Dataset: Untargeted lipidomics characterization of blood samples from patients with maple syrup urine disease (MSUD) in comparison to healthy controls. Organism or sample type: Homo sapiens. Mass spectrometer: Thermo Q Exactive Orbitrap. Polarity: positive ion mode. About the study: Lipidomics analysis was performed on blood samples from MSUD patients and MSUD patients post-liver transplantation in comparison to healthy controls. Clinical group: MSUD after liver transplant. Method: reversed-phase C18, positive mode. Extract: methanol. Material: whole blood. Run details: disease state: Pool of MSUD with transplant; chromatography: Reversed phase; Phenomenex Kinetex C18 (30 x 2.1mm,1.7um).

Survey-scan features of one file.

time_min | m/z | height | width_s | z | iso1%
2.03 | 421.3059 | 6.5e4 | 8 | - | -
2.03 | 450.3577 | 5.5e4 | 10 | - | -
2.03 | 436.3414 | 3.9e4 | 8 | - | -
2.03 | 721.4843 | 3.8e4 | 6 | - | -
2.05 | 786.4903 | 3.3e5 | 17 | 1 | 46
2.05 | 654.3312 | 2.1e5 | 5 | - | -
2.05 | 868.5344 | 1.9e5 | 10 | 1 | 58
2.05 | 848.5267 | 1.1e5 | 12 | - | -
2.05 | 898.5792 | 7.5e4 | 14 | 1 | 57
2.05 | 328.3206 | 6.3e4 | 12 | - | -
2.05 | 579.4976 | 5.0e4 | 12 | - | -
2.05 | 444.3801 | 4.6e4 | 5 | - | -
2.05 | 764.5403 | 4.1e4 | 14 | - | -
2.05 | 744.4805 | 4.0e4 | 8 | - | -
2.05 | 659.4493 | 3.7e4 | 8 | - | -
2.05 | 756.4827 | 3.7e4 | 12 | - | -
2.05 | 728.4850 | 3.5e4 | 8 | - | -
2.07 | 620.4278 | 2.2e5 | 5 | - | -
2.07 | 552.3663 | 1.9e5 | 5 | - | -
2.07 | 840.5362 | 1.6e5 | 20 | 1 | 56
2.07 | 385.2345 | 1.2e5 | 9 | - | -
2.07 | 878.5503 | 7.5e4 | 13 | - | -
2.07 | 401.2082 | 6.7e4 | 9 | - | -
2.07 | 758.4960 | 5.8e4 | 19 | - | -
2.07 | 261.1306 | 5.1e4 | 62 | - | -
2.07 | 768.4799 | 5.0e4 | 19 | - | -
2.07 | 752.4852 | 4.6e4 | 19 | - | -
2.07 | 211.1329 | 3.8e4 | 78 | - | -
2.07 | 166.1590 | 3.0e4 | 6 | - | -
2.09 | 842.5521 | 2.9e5 | 13 | 1 | 52
2.09 | 1405.7261 | 2.3e5 | 6 | 1 | 83
2.09 | 896.5629 | 1.5e5 | 6 | - | -
2.09 | 866.5146 | 1.3e5 | 10 | 1 | 52
2.09 | 794.4954 | 1.2e5 | 12 | 1 | 47
2.09 | 877.6638 | 1.0e5 | 5 | - | -
2.09 | 277.1756 | 9.7e4 | 111 | - | -
2.09 | 818.5156 | 9.5e4 | 8 | - | -
2.09 | 810.4892 | 8.7e4 | 19 | 1 | 49
2.09 | 197.6370 | 8.4e4 | 5 | - | -
2.09 | 824.5057 | 8.0e4 | 14 | - | -
